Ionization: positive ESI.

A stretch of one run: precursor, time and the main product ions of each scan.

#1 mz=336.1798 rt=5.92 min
85.065 = 66, 95.085 = 42, 107.086 = 114, 119.085 = 48, 123.080 = 39, 135.117 = 113, 145.101 = 44, 159.117 = 60, 161.096 = 232, 163.111 = 91, 175.112 = 45, 178.086 = 40, 190.086 = 153, 255.138 = 66, 272.167 = 47, 273.148 = 70, 290.142 = 45, 290.177 = 41, 300.160 = 152, 300.196 = 63, 301.143 = 161, 301.180 = 45, 304.190 = 91, 318.137 = 67, 318.170 = 799, 319.117 = 47, 319.154 = 225, 336.179 = 1000

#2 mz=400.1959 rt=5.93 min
109.065 = 166, 159.116 = 168, 213.128 = 150, 231.137 = 145, 241.123 = 148, 255.138 = 160, 259.133 = 249, 273.148 = 318, 277.143 = 166, 283.132 = 174, 287.127 = 224, 291.158 = 260, 301.143 = 445, 301.179 = 153, 305.137 = 273, 319.153 = 711, 323.149 = 183, 329.138 = 281, 329.174 = 183, 333.133 = 184, 337.127 = 147, 337.164 = 400, 347.148 = 673, 347.185 = 238, 351.143 = 263, 365.159 = 1000, 365.197 = 189, 383.169 = 410

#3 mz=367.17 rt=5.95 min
107.085 = 332, 109.065 = 388, 119.086 = 366, 123.080 = 357, 133.101 = 367, 145.101 = 500, 149.096 = 333, 157.101 = 381, 159.117 = 347, 163.112 = 345, 171.117 = 378, 187.112 = 350, 201.127 = 389, 203.106 = 390, 215.107 = 375, 229.122 = 395, 243.139 = 426, 257.153 = 453, 285.148 = 708, 289.143 = 346, 303.158 = 936, 313.143 = 375, 321.169 = 384, 331.153 = 1000, 332.155 = 345, 349.165 = 838, 350.167 = 424, 367.173 = 930

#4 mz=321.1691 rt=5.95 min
107.085 = 210, 121.101 = 196, 131.085 = 195, 133.101 = 190, 145.101 = 200, 157.101 = 230, 159.080 = 189, 159.117 = 209, 171.117 = 209, 173.096 = 253, 187.112 = 218, 201.127 = 264, 215.108 = 239, 215.143 = 233, 229.097 = 375, 229.122 = 248, 243.138 = 355, 247.106 = 217, 257.117 = 245, 257.153 = 500, 261.149 = 241, 275.128 = 208, 275.164 = 315, 285.148 = 392, 289.118 = 272, 303.123 = 294, 303.159 = 847, 321.169 = 1000

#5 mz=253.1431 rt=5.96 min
83.049 = 94, 93.070 = 141, 95.085 = 129, 97.065 = 260, 105.070 = 112, 107.085 = 123, 109.065 = 87, 111.080 = 109, 119.085 = 111, 123.080 = 203, 133.101 = 139, 135.080 = 103, 137.096 = 89, 139.075 = 122, 147.080 = 103, 147.117 = 135, 151.075 = 205, 151.111 = 142, 161.096 = 125, 165.127 = 120, 175.111 = 148, 189.127 = 251, 193.086 = 117, 193.122 = 347, 207.138 = 896, 217.122 = 487, 235.133 = 1000, 253.142 = 752

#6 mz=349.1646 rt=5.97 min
97.065 = 160, 105.070 = 165, 107.085 = 200, 109.065 = 182, 119.085 = 182, 133.101 = 164, 145.101 = 207, 157.101 = 191, 159.117 = 175, 171.117 = 195, 173.096 = 171, 187.111 = 173, 197.132 = 206, 225.127 = 214, 229.122 = 222, 239.142 = 189, 243.138 = 286, 257.116 = 190, 257.154 = 271, 267.137 = 238, 271.133 = 200, 285.148 = 494, 303.158 = 438, 313.143 = 316, 313.179 = 195, 331.154 = 586, 331.191 = 237, 349.164 = 1000

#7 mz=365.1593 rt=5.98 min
93.070 = 300, 107.085 = 255, 109.065 = 282, 119.085 = 307, 133.101 = 277, 135.080 = 338, 145.101 = 300, 157.101 = 298, 159.117 = 250, 171.117 = 301, 187.111 = 305, 213.127 = 286, 241.122 = 256, 255.138 = 459, 259.132 = 365, 273.149 = 310, 283.133 = 345, 283.169 = 266, 287.128 = 282, 301.143 = 662, 301.179 = 388, 305.139 = 284, 319.153 = 543, 329.138 = 497, 329.174 = 395, 347.149 = 766, 347.186 = 544, 365.157 = 1000

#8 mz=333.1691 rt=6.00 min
81.070 = 140, 93.070 = 152, 95.085 = 135, 105.070 = 159, 107.085 = 193, 109.065 = 145, 119.085 = 184, 157.101 = 167, 159.116 = 135, 161.096 = 133, 171.116 = 170, 183.116 = 134, 187.112 = 138, 199.111 = 168, 213.127 = 172, 227.143 = 192, 241.121 = 141, 241.158 = 173, 255.136 = 165, 269.153 = 349, 273.149 = 163, 287.085 = 145, 287.128 = 208, 287.164 = 292, 297.148 = 235, 315.123 = 189, 315.159 = 505, 333.170 = 1000

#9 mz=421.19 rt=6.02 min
93.070 = 188, 95.049 = 177, 105.070 = 175, 107.085 = 216, 109.065 = 200, 119.085 = 197, 121.101 = 161, 123.080 = 166, 131.085 = 151, 143.085 = 148, 145.101 = 190, 159.117 = 152, 161.096 = 150, 173.096 = 165, 213.127 = 141, 283.132 = 141, 297.148 = 191, 311.163 = 206, 315.157 = 179, 329.174 = 165, 339.159 = 257, 339.196 = 142, 357.170 = 303, 367.153 = 156, 375.181 = 216, 385.163 = 319, 403.173 = 412, 421.186 = 1000

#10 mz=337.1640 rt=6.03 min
107.085 = 247, 119.085 = 229, 133.101 = 208, 135.080 = 209, 145.101 = 292, 157.101 = 248, 159.117 = 299, 171.117 = 238, 173.096 = 213, 175.112 = 259, 185.132 = 275, 187.111 = 221, 199.111 = 209, 213.127 = 272, 217.122 = 279, 227.143 = 258, 231.138 = 390, 245.153 = 321, 255.138 = 387, 259.133 = 317, 273.148 = 731, 277.143 = 249, 291.158 = 396, 301.143 = 513, 301.179 = 285, 319.154 = 782, 319.190 = 291, 337.164 = 1000

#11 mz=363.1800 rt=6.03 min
93.070 = 164, 109.065 = 169, 119.086 = 211, 157.101 = 224, 159.116 = 157, 171.117 = 200, 187.112 = 175, 199.111 = 198, 213.127 = 161, 215.108 = 164, 225.127 = 158, 229.122 = 178, 243.138 = 198, 257.153 = 235, 271.133 = 191, 271.168 = 193, 281.153 = 168, 285.148 = 165, 299.128 = 204, 299.163 = 422, 303.159 = 178, 317.138 = 243, 317.175 = 261, 327.158 = 356, 331.123 = 155, 345.132 = 276, 345.170 = 565, 363.180 = 1000

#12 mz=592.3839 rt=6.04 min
122.096 = 102, 140.107 = 835, 574.374 = 110, 592.384 = 1000

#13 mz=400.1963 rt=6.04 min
119.085 = 146, 204.175 = 360, 217.122 = 144, 231.137 = 155, 245.152 = 147, 255.139 = 180, 259.132 = 170, 273.148 = 283, 277.143 = 193, 287.127 = 199, 291.122 = 142, 291.159 = 230, 301.143 = 347, 301.178 = 167, 302.951 = 180, 305.137 = 285, 319.153 = 696, 319.190 = 145, 323.148 = 175, 329.137 = 286, 333.132 = 199, 337.164 = 371, 347.148 = 579, 347.185 = 289, 351.143 = 278, 365.159 = 1000, 365.197 = 203, 383.170 = 419

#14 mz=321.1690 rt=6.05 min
107.085 = 200, 109.065 = 163, 119.086 = 161, 137.096 = 152, 145.101 = 220, 157.101 = 195, 159.116 = 161, 171.117 = 181, 173.096 = 199, 173.132 = 166, 175.111 = 202, 187.112 = 173, 197.132 = 170, 201.127 = 213, 215.107 = 164, 215.143 = 188, 229.122 = 185, 239.143 = 166, 243.137 = 259, 257.118 = 190, 257.153 = 374, 261.147 = 168, 275.128 = 170, 275.164 = 327, 285.148 = 316, 303.122 = 249, 303.159 = 640, 321.169 = 1000

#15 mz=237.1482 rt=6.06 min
93.070 = 49, 99.044 = 41, 105.070 = 44, 107.085 = 46, 109.065 = 57, 119.086 = 48, 121.065 = 67, 121.101 = 43, 131.085 = 55, 133.101 = 48, 135.080 = 78, 137.060 = 68, 139.075 = 43, 145.101 = 42, 149.096 = 45, 151.075 = 32, 159.117 = 278, 161.096 = 46, 163.075 = 111, 173.132 = 51, 177.091 = 47, 177.127 = 101, 181.086 = 168, 191.106 = 54, 191.143 = 39, 219.102 = 40, 219.138 = 131, 237.148 = 1000

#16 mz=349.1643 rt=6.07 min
107.085 = 220, 119.085 = 237, 135.080 = 190, 145.101 = 238, 157.101 = 281, 159.117 = 188, 161.096 = 202, 171.117 = 260, 173.096 = 205, 187.112 = 214, 197.132 = 239, 215.107 = 195, 225.127 = 224, 229.122 = 231, 239.143 = 229, 243.138 = 290, 257.153 = 271, 267.138 = 252, 271.133 = 228, 285.148 = 547, 285.184 = 199, 289.144 = 189, 303.159 = 501, 313.142 = 403, 313.179 = 249, 331.154 = 609, 331.190 = 239, 349.164 = 1000

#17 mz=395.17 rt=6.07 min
93.070 = 426, 95.085 = 363, 107.085 = 457, 109.065 = 464, 119.085 = 457, 123.080 = 380, 133.101 = 345, 135.080 = 368, 143.118 = 382, 145.101 = 385, 161.096 = 365, 215.106 = 354, 229.123 = 376, 243.138 = 388, 271.132 = 475, 285.148 = 640, 303.158 = 371, 313.143 = 750, 317.138 = 419, 331.153 = 964, 331.190 = 367, 341.138 = 341, 349.163 = 514, 359.147 = 729, 359.185 = 426, 377.157 = 1000, 377.205 = 409, 378.155 = 408

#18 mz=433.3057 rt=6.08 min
79.054 = 11, 81.070 = 13, 93.070 = 16, 95.085 = 13, 96.080 = 10, 98.060 = 62, 105.070 = 10, 107.085 = 15, 109.065 = 12, 114.091 = 18, 119.085 = 18, 121.101 = 15, 133.101 = 15, 135.080 = 10, 136.112 = 11, 149.096 = 10, 150.128 = 12, 159.117 = 11, 161.096 = 10, 164.107 = 247, 166.122 = 21, 176.107 = 38, 178.122 = 17, 190.123 = 9, 397.284 = 46, 415.174 = 19, 415.295 = 160, 433.306 = 1000

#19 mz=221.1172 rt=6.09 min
93.070 = 97, 95.085 = 93, 97.101 = 130, 105.070 = 200, 107.085 = 122, 119.085 = 237, 121.064 = 136, 131.085 = 94, 133.065 = 111, 133.101 = 308, 135.080 = 100, 137.059 = 143, 137.096 = 178, 147.080 = 177, 147.117 = 159, 157.101 = 157, 161.059 = 130, 161.096 = 381, 163.075 = 265, 175.075 = 136, 175.111 = 396, 179.070 = 152, 179.106 = 267, 193.122 = 199, 203.070 = 139, 203.105 = 316, 203.142 = 120, 221.116 = 1000

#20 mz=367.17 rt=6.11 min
93.070 = 395, 95.086 = 337, 105.070 = 328, 107.085 = 462, 109.065 = 372, 109.101 = 328, 119.085 = 442, 133.101 = 496, 135.080 = 388, 145.101 = 375, 157.101 = 405, 161.096 = 382, 173.096 = 339, 187.111 = 421, 215.107 = 338, 229.123 = 387, 243.138 = 456, 257.153 = 524, 285.148 = 802, 289.143 = 493, 303.159 = 891, 313.143 = 433, 321.170 = 527, 331.153 = 873, 332.190 = 388, 349.165 = 1000, 350.165 = 562, 367.173 = 868

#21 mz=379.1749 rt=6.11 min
83.049 = 167, 93.070 = 165, 107.086 = 180, 109.065 = 163, 119.085 = 207, 133.101 = 159, 145.101 = 165, 157.101 = 201, 159.117 = 167, 161.096 = 161, 171.116 = 155, 173.096 = 157, 189.090 = 153, 199.112 = 179, 213.127 = 181, 241.121 = 159, 255.138 = 256, 269.153 = 246, 273.148 = 195, 287.163 = 200, 297.148 = 289, 301.143 = 190, 315.159 = 479, 333.168 = 372, 343.154 = 434, 343.191 = 160, 361.164 = 561, 379.174 = 1000

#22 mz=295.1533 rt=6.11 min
93.070 = 315, 95.049 = 281, 95.085 = 351, 105.070 = 306, 107.086 = 377, 109.065 = 317, 119.085 = 345, 123.080 = 293, 133.101 = 276, 135.080 = 294, 137.096 = 295, 145.101 = 280, 147.116 = 318, 149.096 = 337, 157.101 = 304, 161.096 = 333, 171.117 = 379, 175.111 = 347, 189.091 = 302, 189.127 = 400, 203.106 = 356, 213.127 = 312, 217.122 = 500, 231.138 = 772, 249.148 = 515, 259.133 = 541, 277.143 = 897, 295.152 = 1000

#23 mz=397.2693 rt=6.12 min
93.070 = 29, 95.049 = 26, 98.096 = 44, 107.085 = 41, 119.085 = 26, 133.101 = 24, 152.143 = 26, 157.101 = 24, 159.117 = 26, 161.096 = 24, 182.154 = 56, 244.206 = 44, 261.232 = 27, 262.216 = 37, 269.153 = 23, 279.242 = 722, 297.253 = 350, 301.142 = 25, 315.158 = 32, 319.154 = 23, 333.169 = 37, 343.153 = 25, 361.164 = 43, 362.166 = 35, 379.181 = 33, 379.258 = 161, 380.177 = 35, 397.269 = 1000

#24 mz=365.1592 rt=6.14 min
93.070 = 270, 107.086 = 258, 109.065 = 249, 119.085 = 284, 123.080 = 243, 133.101 = 256, 135.080 = 326, 157.101 = 229, 159.117 = 231, 161.096 = 243, 171.117 = 286, 173.096 = 276, 185.132 = 229, 187.112 = 234, 189.091 = 259, 241.122 = 241, 255.138 = 384, 273.148 = 336, 283.132 = 297, 283.169 = 296, 301.143 = 583, 301.179 = 395, 319.153 = 385, 329.137 = 380, 329.174 = 436, 347.148 = 606, 347.185 = 458, 365.157 = 1000

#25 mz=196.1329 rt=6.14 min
105.070 = 25, 107.085 = 24, 113.964 = 24, 122.096 = 23, 133.064 = 23, 150.091 = 104, 150.127 = 31, 178.122 = 1000, 196.133 = 731

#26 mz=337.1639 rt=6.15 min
107.086 = 144, 109.065 = 148, 119.085 = 159, 121.101 = 138, 135.080 = 129, 145.101 = 160, 157.101 = 146, 159.117 = 118, 171.117 = 179, 173.096 = 136, 175.111 = 157, 185.132 = 148, 187.112 = 117, 199.112 = 117, 213.127 = 148, 217.122 = 129, 227.143 = 147, 231.138 = 196, 245.153 = 190, 255.138 = 209, 259.132 = 156, 273.148 = 351, 291.158 = 223, 301.143 = 279, 301.179 = 141, 319.154 = 496, 319.190 = 123, 337.163 = 1000

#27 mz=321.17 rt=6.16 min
107.085 = 180, 109.065 = 187, 119.085 = 211, 133.101 = 192, 135.080 = 167, 145.101 = 200, 149.096 = 159, 157.101 = 221, 159.117 = 179, 171.116 = 197, 173.096 = 211, 183.117 = 154, 187.111 = 211, 197.132 = 154, 201.128 = 182, 215.107 = 204, 215.143 = 193, 229.123 = 190, 243.137 = 286, 257.116 = 180, 257.153 = 359, 261.148 = 204, 275.128 = 220, 275.164 = 340, 285.148 = 336, 303.122 = 211, 303.159 = 725, 321.169 = 1000

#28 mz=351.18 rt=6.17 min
107.085 = 252, 109.065 = 227, 119.085 = 208, 133.101 = 204, 135.080 = 220, 145.101 = 209, 157.101 = 214, 159.117 = 241, 171.117 = 217, 173.095 = 184, 175.111 = 184, 187.112 = 194, 199.111 = 215, 217.122 = 214, 241.121 = 204, 241.158 = 204, 245.116 = 191, 245.153 = 253, 259.132 = 244, 269.153 = 310, 287.128 = 271, 287.164 = 539, 305.138 = 244, 305.174 = 306, 315.158 = 406, 333.132 = 299, 333.170 = 618, 351.179 = 1000

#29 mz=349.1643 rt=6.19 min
105.070 = 196, 107.085 = 211, 109.065 = 204, 119.085 = 277, 145.101 = 226, 157.101 = 250, 159.117 = 195, 169.100 = 216, 171.117 = 224, 173.096 = 206, 183.117 = 189, 187.111 = 220, 197.132 = 221, 201.127 = 207, 211.112 = 205, 225.128 = 247, 229.122 = 230, 239.143 = 226, 243.138 = 256, 257.153 = 328, 267.137 = 247, 271.133 = 258, 285.148 = 627, 303.158 = 443, 313.143 = 434, 331.153 = 702, 331.190 = 253, 349.163 = 1000

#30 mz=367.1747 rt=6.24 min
81.070 = 416, 105.070 = 496, 107.086 = 523, 109.064 = 552, 117.091 = 715, 119.085 = 492, 123.080 = 389, 133.101 = 436, 145.101 = 465, 157.101 = 405, 159.117 = 478, 171.116 = 390, 173.096 = 452, 187.111 = 415, 229.123 = 434, 243.138 = 599, 257.153 = 589, 261.148 = 500, 271.132 = 403, 285.148 = 882, 289.143 = 448, 303.158 = 935, 313.143 = 430, 321.169 = 499, 331.153 = 968, 331.190 = 417, 349.164 = 1000, 350.166 = 551

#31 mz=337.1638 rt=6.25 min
93.070 = 243, 105.070 = 239, 107.085 = 300, 109.065 = 248, 119.085 = 265, 121.101 = 250, 145.101 = 301, 157.101 = 295, 159.116 = 260, 161.096 = 279, 171.117 = 298, 173.096 = 248, 175.111 = 258, 185.132 = 262, 213.127 = 243, 217.122 = 236, 227.143 = 273, 231.138 = 345, 245.153 = 381, 255.138 = 346, 259.132 = 304, 273.148 = 706, 277.143 = 232, 291.158 = 535, 301.143 = 559, 319.153 = 894, 319.190 = 240, 337.165 = 1000

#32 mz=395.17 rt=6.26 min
93.070 = 661, 105.070 = 389, 107.085 = 437, 109.065 = 564, 119.086 = 474, 121.101 = 388, 123.080 = 442, 145.101 = 463, 149.096 = 461, 159.117 = 354, 161.096 = 373, 189.091 = 354, 243.138 = 407, 257.154 = 396, 271.132 = 387, 285.148 = 558, 289.142 = 369, 313.142 = 648, 313.179 = 405, 317.138 = 362, 331.154 = 801, 331.189 = 401, 349.164 = 431, 359.148 = 630, 363.225 = 1000, 377.155 = 774, 377.204 = 473, 378.156 = 373

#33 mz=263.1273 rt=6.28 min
83.049 = 191, 93.070 = 110, 105.070 = 295, 107.085 = 128, 119.085 = 135, 121.065 = 247, 131.085 = 101, 133.065 = 169, 133.101 = 124, 135.080 = 276, 145.101 = 113, 147.117 = 126, 151.075 = 616, 157.101 = 143, 161.096 = 111, 161.132 = 111, 171.117 = 173, 175.112 = 267, 179.070 = 109, 189.127 = 294, 193.122 = 150, 199.112 = 199, 203.106 = 153, 217.122 = 1000, 235.132 = 246, 245.116 = 173, 245.153 = 141, 263.127 = 548

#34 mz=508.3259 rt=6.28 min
81.034 = 12, 81.070 = 20, 82.065 = 14, 91.054 = 12, 93.070 = 36, 95.085 = 12, 105.070 = 11, 109.065 = 15, 110.096 = 545, 150.128 = 14, 151.075 = 11, 416.315 = 42, 434.326 = 102, 454.295 = 20, 462.321 = 12, 472.305 = 153, 490.316 = 528, 508.327 = 1000

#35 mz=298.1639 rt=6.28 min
83.049 = 23, 121.065 = 42, 135.080 = 57, 151.075 = 133, 175.112 = 21, 179.070 = 32, 189.127 = 47, 191.143 = 22, 193.122 = 30, 199.112 = 22, 217.122 = 340, 235.133 = 164, 263.127 = 433, 281.138 = 1000

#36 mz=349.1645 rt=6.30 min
107.085 = 222, 109.065 = 209, 119.085 = 209, 133.101 = 205, 135.080 = 186, 145.101 = 235, 157.101 = 193, 161.096 = 235, 171.116 = 229, 173.096 = 194, 187.111 = 199, 199.111 = 195, 225.128 = 187, 229.123 = 222, 239.143 = 203, 243.138 = 319, 257.153 = 312, 267.138 = 219, 271.133 = 231, 285.148 = 520, 285.184 = 207, 287.163 = 185, 303.158 = 459, 313.142 = 288, 313.178 = 250, 331.153 = 614, 331.190 = 309, 349.163 = 1000

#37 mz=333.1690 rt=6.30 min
95.085 = 119, 107.085 = 130, 109.065 = 128, 119.086 = 142, 131.086 = 118, 145.101 = 137, 157.102 = 145, 159.117 = 133, 161.096 = 107, 171.117 = 129, 185.132 = 110, 199.112 = 124, 213.127 = 152, 227.107 = 126, 227.142 = 133, 230.186 = 117, 231.189 = 127, 241.122 = 125, 255.138 = 123, 269.153 = 265, 273.148 = 156, 287.127 = 156, 287.163 = 247, 297.147 = 179, 301.117 = 230, 315.120 = 215, 315.158 = 491, 333.168 = 1000

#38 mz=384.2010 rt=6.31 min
117.091 = 314, 145.101 = 167, 171.117 = 143, 187.111 = 133, 215.167 = 215, 229.122 = 182, 243.138 = 192, 247.132 = 127, 257.153 = 292, 261.148 = 170, 271.133 = 136, 275.164 = 168, 285.148 = 324, 289.143 = 246, 303.122 = 133, 303.158 = 634, 307.153 = 203, 313.143 = 237, 321.133 = 192, 321.169 = 464, 331.153 = 650, 331.190 = 184, 335.148 = 187, 349.127 = 233, 349.164 = 1000, 349.201 = 143, 367.137 = 138, 367.175 = 479

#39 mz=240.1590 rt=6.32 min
83.049 = 146, 93.070 = 91, 95.085 = 82, 97.065 = 36, 109.065 = 28, 111.080 = 178, 113.059 = 76, 121.065 = 88, 123.080 = 126, 125.059 = 24, 125.096 = 41, 135.116 = 26, 139.075 = 229, 149.060 = 192, 158.129 = 89, 159.117 = 47, 163.112 = 44, 165.091 = 25, 167.070 = 101, 177.127 = 154, 205.122 = 398, 208.133 = 94, 222.148 = 31, 223.133 = 1000, 240.158 = 221

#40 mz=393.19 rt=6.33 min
93.070 = 331, 95.085 = 260, 107.085 = 367, 109.065 = 381, 119.085 = 332, 135.080 = 292, 145.101 = 276, 147.080 = 278, 149.096 = 280, 157.101 = 393, 161.096 = 334, 173.096 = 326, 213.127 = 261, 241.122 = 315, 255.137 = 267, 269.154 = 301, 283.169 = 385, 287.127 = 261, 301.143 = 256, 311.163 = 481, 329.138 = 327, 329.174 = 556, 347.185 = 314, 357.132 = 294, 357.170 = 544, 375.142 = 367, 375.182 = 822, 393.189 = 1000

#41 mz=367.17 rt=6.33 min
93.070 = 427, 95.049 = 397, 95.085 = 420, 107.085 = 478, 109.065 = 422, 119.085 = 486, 135.080 = 423, 151.075 = 458, 157.101 = 430, 159.117 = 454, 171.116 = 399, 173.096 = 398, 173.132 = 408, 177.091 = 439, 187.112 = 423, 203.106 = 407, 243.138 = 528, 257.153 = 606, 261.148 = 407, 285.148 = 853, 289.143 = 533, 303.158 = 1000, 321.169 = 460, 331.153 = 806, 332.156 = 504, 349.164 = 939, 350.166 = 570, 367.171 = 857

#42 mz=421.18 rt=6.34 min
81.070 = 161, 93.070 = 167, 95.049 = 172, 95.085 = 164, 105.070 = 160, 107.085 = 179, 109.065 = 163, 119.085 = 177, 121.101 = 146, 123.080 = 150, 133.101 = 151, 135.081 = 182, 145.101 = 156, 149.096 = 142, 159.081 = 136, 159.117 = 138, 161.096 = 194, 175.112 = 158, 195.117 = 149, 269.154 = 165, 311.164 = 174, 339.159 = 233, 343.154 = 151, 357.168 = 286, 375.180 = 157, 385.161 = 245, 403.171 = 400, 421.184 = 1000

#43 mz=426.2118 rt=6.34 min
93.070 = 42, 105.070 = 42, 107.085 = 40, 119.085 = 44, 131.085 = 43, 133.101 = 48, 157.101 = 40, 159.117 = 42, 171.117 = 39, 271.133 = 43, 285.148 = 41, 299.164 = 68, 317.175 = 40, 327.158 = 63, 327.195 = 36, 331.154 = 54, 345.170 = 122, 349.164 = 40, 355.154 = 52, 359.149 = 45, 363.180 = 72, 373.164 = 135, 373.202 = 38, 377.160 = 52, 391.135 = 38, 391.175 = 196, 408.230 = 1000, 409.190 = 80

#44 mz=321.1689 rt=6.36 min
105.070 = 191, 107.085 = 203, 119.085 = 195, 131.085 = 210, 145.101 = 242, 157.101 = 229, 159.080 = 190, 159.117 = 211, 173.096 = 242, 173.132 = 236, 177.091 = 185, 187.111 = 222, 197.133 = 187, 201.091 = 185, 201.127 = 258, 215.106 = 233, 215.142 = 215, 229.121 = 194, 243.137 = 280, 257.154 = 507, 261.148 = 365, 275.128 = 185, 275.164 = 361, 285.148 = 401, 303.126 = 244, 303.159 = 825, 303.198 = 259, 321.169 = 1000

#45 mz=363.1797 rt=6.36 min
105.070 = 137, 119.085 = 171, 123.080 = 127, 135.080 = 163, 145.101 = 150, 157.101 = 163, 171.117 = 159, 173.096 = 147, 185.132 = 135, 199.112 = 141, 211.112 = 155, 215.107 = 132, 239.143 = 159, 243.138 = 143, 257.153 = 182, 271.134 = 141, 271.169 = 197, 281.153 = 227, 285.148 = 206, 299.127 = 144, 299.163 = 384, 303.159 = 152, 317.138 = 133, 317.174 = 292, 327.159 = 344, 345.132 = 210, 345.170 = 504, 363.180 = 1000

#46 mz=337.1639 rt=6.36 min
107.085 = 288, 109.065 = 280, 119.086 = 283, 123.080 = 255, 133.101 = 260, 145.101 = 308, 155.107 = 342, 157.101 = 264, 159.116 = 266, 171.116 = 317, 173.096 = 284, 185.132 = 262, 203.106 = 283, 213.127 = 297, 217.122 = 293, 227.143 = 296, 231.138 = 341, 245.153 = 353, 255.138 = 330, 259.132 = 340, 273.148 = 701, 277.143 = 248, 291.158 = 451, 301.143 = 463, 301.179 = 322, 319.153 = 876, 319.189 = 362, 337.164 = 1000

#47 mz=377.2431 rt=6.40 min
81.070 = 61, 85.065 = 68, 93.070 = 79, 95.085 = 60, 107.085 = 67, 109.065 = 74, 119.085 = 74, 121.101 = 61, 133.101 = 64, 143.118 = 74, 157.101 = 61, 159.117 = 64, 171.117 = 63, 225.126 = 56, 267.138 = 67, 285.148 = 70, 295.169 = 65, 299.127 = 58, 313.142 = 99, 313.179 = 75, 327.206 = 171, 331.153 = 96, 341.137 = 61, 341.175 = 97, 359.147 = 124, 359.186 = 126, 359.233 = 516, 377.243 = 1000

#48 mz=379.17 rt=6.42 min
81.070 = 137, 95.049 = 140, 107.085 = 194, 109.065 = 160, 119.085 = 159, 133.101 = 139, 135.080 = 156, 145.101 = 162, 157.101 = 185, 159.117 = 154, 161.096 = 138, 171.117 = 171, 175.111 = 139, 187.111 = 168, 189.091 = 148, 255.137 = 200, 269.153 = 233, 273.148 = 162, 287.164 = 147, 297.148 = 243, 301.143 = 209, 315.158 = 426, 333.169 = 199, 343.154 = 323, 361.164 = 450, 361.201 = 142, 362.164 = 177, 379.173 = 1000

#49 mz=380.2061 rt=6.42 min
95.049 = 97, 107.085 = 81, 109.065 = 77, 123.044 = 69, 133.101 = 74, 205.122 = 353, 215.107 = 77, 231.102 = 81, 233.116 = 147, 247.132 = 260, 257.153 = 103, 271.133 = 68, 271.169 = 83, 281.153 = 109, 285.148 = 129, 299.127 = 91, 299.163 = 273, 303.157 = 177, 309.148 = 120, 317.137 = 121, 317.174 = 213, 327.158 = 684, 345.132 = 128, 345.169 = 1000, 362.162 = 80, 363.141 = 214, 363.180 = 617, 380.211 = 144

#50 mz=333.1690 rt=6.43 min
95.085 = 134, 105.070 = 125, 107.085 = 129, 119.086 = 142, 131.085 = 118, 133.101 = 121, 145.101 = 144, 149.096 = 220, 151.039 = 158, 159.117 = 120, 163.112 = 146, 165.091 = 122, 171.117 = 144, 185.132 = 117, 199.148 = 125, 209.114 = 139, 213.127 = 133, 227.144 = 174, 241.122 = 119, 255.137 = 152, 269.153 = 287, 273.148 = 136, 287.164 = 286, 297.148 = 210, 315.122 = 149, 315.159 = 522, 315.195 = 131, 333.168 = 1000

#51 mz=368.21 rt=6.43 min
107.085 = 43, 145.101 = 40, 149.096 = 58, 151.039 = 41, 157.101 = 37, 159.117 = 43, 185.133 = 38, 190.159 = 1000, 191.106 = 50, 209.117 = 56, 243.137 = 47, 245.153 = 51, 259.134 = 45, 259.169 = 39, 269.153 = 57, 273.148 = 54, 287.127 = 50, 287.163 = 140, 291.158 = 48, 297.147 = 46, 305.137 = 78, 305.173 = 108, 315.121 = 45, 315.158 = 171, 333.132 = 107, 333.169 = 250, 351.143 = 111, 351.180 = 190
